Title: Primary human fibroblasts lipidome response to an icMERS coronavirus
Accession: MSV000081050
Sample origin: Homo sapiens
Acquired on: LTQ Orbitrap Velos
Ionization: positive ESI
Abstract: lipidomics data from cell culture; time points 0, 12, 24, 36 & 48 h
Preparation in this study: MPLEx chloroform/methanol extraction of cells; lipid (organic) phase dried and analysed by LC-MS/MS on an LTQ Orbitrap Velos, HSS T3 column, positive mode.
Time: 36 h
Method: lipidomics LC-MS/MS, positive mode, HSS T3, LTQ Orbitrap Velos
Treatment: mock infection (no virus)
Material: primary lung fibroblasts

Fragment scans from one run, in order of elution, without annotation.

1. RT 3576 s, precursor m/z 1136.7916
630.8041:136 631.8523:301 632.7759:322 649.9505:36 650.8055:47 794.9202:61 812.8229:35 956.0878:37 956.9861:161 973.3210:35 974.2422:56 974.9931:96 1118.9307:999

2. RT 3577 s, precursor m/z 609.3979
440.2065:71 441.2098:95 495.2643:56 496.2697:471 497.2722:999 552.3322:161 553.3356:743 609.3976:142

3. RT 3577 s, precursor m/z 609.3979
355.1130:226 496.4099:43 497.3653:73 552.4905:263 553.4250:999

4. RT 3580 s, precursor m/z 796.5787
95.0854:52 109.1012:35 125.0000:34 146.9821:38 184.0737:999 185.0772:69 203.1797:38 341.3057:37 358.3111:37 655.5669:739 656.5714:132

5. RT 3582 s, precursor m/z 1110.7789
604.6539:150 605.7093:313 606.7397:249 623.7621:51 624.7963:76 768.7871:55 786.9377:42 929.9942:43 930.9165:163 947.7326:32 948.9439:137 1092.8495:999 1093.5490:63

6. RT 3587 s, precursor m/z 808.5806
146.9820:331 184.0737:999 603.5353:173 625.5170:546 626.5214:63 749.5095:339 750.5156:42 808.5828:219

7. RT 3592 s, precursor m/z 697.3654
305.3221:203 323.3192:999 340.0263:263 678.8117:54 680.2677:729

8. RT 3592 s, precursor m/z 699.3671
305.3064:137 306.3639:65 307.3490:71 323.3443:765 324.3784:354 325.3707:358 340.0557:130 341.0787:78 342.0172:199 680.2089:45 681.3569:262 682.3781:999

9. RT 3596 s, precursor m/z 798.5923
183.9972:233 614.6176:30 655.7239:80 656.7806:313 657.6858:999 738.6304:182 739.5746:113 755.5876:43

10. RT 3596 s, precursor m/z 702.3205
135.1167:37 184.0737:40 266.2847:57 311.2583:130 313.2740:108 339.2892:999 364.2607:146 702.3214:240

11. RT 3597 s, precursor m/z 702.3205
339.3390:221 364.3533:999 390.3513:163 392.3326:199 684.7383:203

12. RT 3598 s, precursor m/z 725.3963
361.3677:82 362.3116:123 364.2917:425 365.3430:183 386.3124:35 578.5925:31 584.6830:32 600.5983:357 601.5552:228 605.7647:105 608.7956:30 627.6387:999 666.5598:397 669.5616:55 681.6649:528 682.5647:268 706.6965:68 707.6867:100

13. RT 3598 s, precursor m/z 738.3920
184.1459:223 185.0550:83 186.1781:55 361.3292:335 378.3501:917 575.6981:33 583.7476:38 591.8093:30 592.7686:58 597.7250:99 613.7463:144 614.6945:782 615.7607:60 640.5580:57 664.9325:40 665.7068:49 679.6241:153 695.6700:999 703.7000:69 719.8594:38 720.8838:253 721.7644:107

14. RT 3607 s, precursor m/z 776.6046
184.0121:999 185.0044:265 186.0013:66 385.3303:57 392.3323:175 635.6624:40 652.7142:61 732.6595:57 733.6404:203 758.6943:45

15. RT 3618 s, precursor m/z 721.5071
184.0735:999 185.0770:147 186.0776:53 371.0469:477 580.5383:30

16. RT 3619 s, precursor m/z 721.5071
183.9776:621 184.9870:85 371.0699:999 580.6218:232

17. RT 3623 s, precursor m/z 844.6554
183.9688:94 659.7067:999 703.6445:46 784.6066:35 785.6874:417 786.7189:122 801.7153:37

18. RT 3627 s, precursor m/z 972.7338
100.0303:312 109.1039:282 133.1749:363 164.0937:311 166.9397:336 170.2167:329 184.0732:999 238.0706:336 308.7584:358 380.0297:333 387.9581:365 655.1333:317 925.3398:450

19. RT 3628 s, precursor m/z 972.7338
612.8297:39 630.7020:657 648.7617:103 792.8140:45 810.8224:49 954.8346:999

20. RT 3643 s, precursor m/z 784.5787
183.9885:530 599.6186:34 600.6129:108 601.6987:42 643.6811:999 659.6589:40 660.6750:41 723.6011:65 724.6295:693 725.6216:375 741.6894:39

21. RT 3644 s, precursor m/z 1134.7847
106.1069:38 106.1282:39 109.1180:31 110.8816:36 112.9972:31 143.0974:44 178.8457:33 216.8373:36 244.9254:32 272.9994:39 386.3421:31 677.7375:41 755.7350:34 756.8729:36 971.7187:149 972.7322:54 1134.7736:999

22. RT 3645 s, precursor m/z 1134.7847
628.8793:62 630.7230:637 646.9034:104 648.8435:101 686.6541:36 720.6378:35 792.8492:188 807.1136:31 810.4099:103 811.0729:42 954.8535:105 971.9505:411 972.9246:364 980.1313:38 1099.0878:41 1116.9266:999 1125.4636:33

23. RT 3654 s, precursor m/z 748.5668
184.0085:999 185.0295:175 186.0083:41 606.7156:40 607.6914:336 624.6827:50

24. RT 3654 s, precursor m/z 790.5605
124.9996:32 184.0734:999 185.0769:205 186.0777:134 649.5151:56

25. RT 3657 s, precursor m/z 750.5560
146.9817:40 184.0734:999 185.0770:292 186.0778:193 626.5164:41 707.4983:32

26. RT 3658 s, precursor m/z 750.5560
184.0462:999 185.0344:285 186.0789:239 187.0580:47 359.4217:37 361.4016:108 364.3015:988 387.4189:396 390.3333:763 392.4172:219 565.7032:147 606.6284:46 607.7686:238 608.6611:85 609.6592:698 625.8970:130 626.6621:580 652.7478:32 687.7496:33 692.6895:36 705.6819:47 707.5857:333 732.7181:302

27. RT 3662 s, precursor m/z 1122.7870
600.8051:48 618.6857:770 636.6993:121 780.8539:75 798.8572:31 942.9144:200 960.7349:162 1104.8383:999

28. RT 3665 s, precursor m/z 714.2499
207.0470:42 237.0541:999 311.1275:138 355.2233:69 371.2002:130 385.2158:56 429.2537:33 445.2238:65 459.2444:55 533.3139:32 655.5477:46 695.8412:32 696.7914:47 697.7263:31

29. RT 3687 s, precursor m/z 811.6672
184.0235:999 751.6192:174 752.6483:91 793.7578:197

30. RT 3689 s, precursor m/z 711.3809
319.3735:175 337.3318:999 340.0111:248 563.8376:42 564.6707:376 565.6668:91 586.6343:293 587.6842:106 665.5565:31 666.5765:43 692.9362:66 694.3029:654

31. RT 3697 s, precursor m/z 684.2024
147.0657:62 149.0449:345 167.0555:58 207.0326:67 221.0845:500 223.0637:73 225.0431:360 239.0951:191 266.9992:76 281.0513:187 285.0097:222 295.1033:34 299.0619:169 324.9863:31 341.0178:996 355.0703:765 359.0286:999 400.9848:183 415.0372:38 418.9955:69 429.0886:470 475.0034:90

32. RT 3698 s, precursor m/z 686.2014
149.0447:639 221.0843:698 222.0851:165 223.0797:218 225.0430:495 226.0433:155 227.0390:135 239.0949:267 281.0510:211 283.0479:120 285.0097:305 287.0066:150 299.0614:218 341.0174:862 342.0179:516 343.0154:943 355.0699:627 356.0706:388 357.0676:747 359.0284:896 360.0287:553 361.0257:999 400.9844:124 402.9823:222 429.0881:250 430.0894:225 431.0869:564 476.9999:130

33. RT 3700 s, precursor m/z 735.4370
183.9589:999 184.9482:195 186.0841:46 322.0043:263 323.0062:82 361.4047:123 362.3892:283 379.3800:370 380.3817:990 589.6846:101 590.7191:100 611.5884:111 612.6099:90 717.7241:50 718.8638:163 719.4646:407

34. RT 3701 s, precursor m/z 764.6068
124.9997:60 184.0734:999 185.0768:236 186.0776:86 294.3152:132 295.3186:129 296.3223:37

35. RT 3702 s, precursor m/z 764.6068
184.0099:999 184.9913:258 186.0217:95 294.3107:34

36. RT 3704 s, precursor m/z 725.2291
109.1011:79 116.1292:53 146.0947:58 146.9816:999 184.0733:748 185.0764:320 186.0778:393 187.0820:111 333.0392:73 361.2707:84 362.1738:63 364.2616:71 407.6948:67 423.4624:69 542.4908:333 578.5140:76 579.5336:354 600.5750:73 601.5118:213 644.5196:67 666.4880:111

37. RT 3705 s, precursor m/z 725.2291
184.0389:116 185.1520:46 186.1152:59 362.4212:51 364.3625:348 365.3340:123 386.3902:36 579.7438:152 600.6837:279 601.6498:999 627.6599:158 666.5823:388 669.6912:40 681.6845:49 682.7387:42 706.7427:120 707.7289:146 708.5444:40

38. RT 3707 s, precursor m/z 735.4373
183.9912:999 184.9604:109 322.0139:56 361.3865:73 589.5869:39 611.7070:68 717.9108:79 718.5393:59

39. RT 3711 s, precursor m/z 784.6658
183.9982:88 601.6682:81 604.6818:199 622.6772:79 643.6772:39 724.7703:65 725.6175:599 766.7382:999

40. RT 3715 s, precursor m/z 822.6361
184.0044:999 681.6860:133 763.6548:124

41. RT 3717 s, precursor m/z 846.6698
184.0035:308 464.4996:53 490.5018:39 659.8477:40 661.1027:111 661.7533:999 663.6751:41 705.7227:166 723.6567:82 786.7643:98 787.6901:639 788.8052:614 803.6545:162 828.7538:100

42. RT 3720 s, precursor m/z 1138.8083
632.6815:144 633.7172:307 634.7062:320 651.7741:32 652.7927:43 795.7838:32 796.8420:44 957.9466:40 958.9349:142 975.9836:41 976.8271:112 1120.8571:999

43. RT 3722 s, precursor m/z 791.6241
124.9998:72 184.0735:999 185.0770:300 186.0777:184

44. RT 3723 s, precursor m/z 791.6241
184.0433:999 185.0212:260 186.0398:149

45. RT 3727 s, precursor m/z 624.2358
147.0659:61 149.0451:341 167.0556:60 207.0327:107 209.0120:37 221.0847:999 222.0851:48 225.0433:550 239.0953:382 281.0515:259 295.1035:550 296.1040:41 299.0622:231 313.1142:54 355.0706:85 369.1223:224

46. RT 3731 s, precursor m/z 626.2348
147.0658:103 149.0449:553 150.0440:72 151.0417:134 167.0554:90 207.0324:135 209.0277:49 221.0844:999 222.0849:300 223.0809:445 225.0431:750 226.0434:206 227.0393:277 239.0950:373 240.0961:117 241.0914:174 281.0511:217 282.0515:92 283.0484:161 295.1030:270 296.1034:133 297.1007:225 299.0620:201 300.0621:71 301.0588:162 357.0680:84 369.1216:52 371.1202:94

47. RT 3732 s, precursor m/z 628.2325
221.0679:192 222.0541:108 223.0410:240 224.0047:69 225.0392:62 239.0733:36 241.1018:50 269.2162:59 287.2240:42 295.0898:130 296.1133:120 297.0858:311 298.0876:102 299.0984:97 341.3357:421 342.3418:77 369.1861:64 370.1616:82 371.1729:324 372.1395:142 373.1310:190 445.1643:74 446.1804:67 447.2329:86 520.1206:43 521.2401:89 609.6434:86 611.1263:999

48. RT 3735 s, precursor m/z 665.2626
288.1725:39 341.4127:60 342.3434:225 343.3619:165 344.3724:97 363.4077:48 483.4170:33 552.3600:94 553.3752:164 566.5720:90 607.6061:72 608.4710:346 609.4928:999 630.6722:144 646.7452:202 647.7094:313 648.6277:554

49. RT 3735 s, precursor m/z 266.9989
223.9784:218 224.9790:999

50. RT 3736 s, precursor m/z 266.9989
81.0879:51 85.0791:50 123.1145:137 137.1668:138 150.0746:81 153.0901:74 155.1648:89 157.0634:36 164.1309:35 165.2092:42 169.0121:347 181.1639:39 182.2170:113 183.1487:67 193.1714:98 197.1543:50 207.2030:138 209.0859:152 211.2041:134 221.1274:34 225.0807:277 229.2240:35 231.2562:301 234.2555:83 239.9695:53 249.2830:999 250.2899:130

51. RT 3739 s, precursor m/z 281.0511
95.0977:155 121.0998:235 133.0089:312 151.0612:214 155.1100:125 167.1262:188 168.1664:246 170.1350:168 182.1043:132 185.2228:189 189.0609:155 193.2020:272 195.1888:181 199.0539:150 204.9846:136 206.1056:262 207.2115:552 208.1123:125 221.2491:999 223.2104:163 225.1776:187 237.2252:249 238.2580:153 246.2994:350 251.2867:279 262.2307:139 264.2871:725 267.0820:322
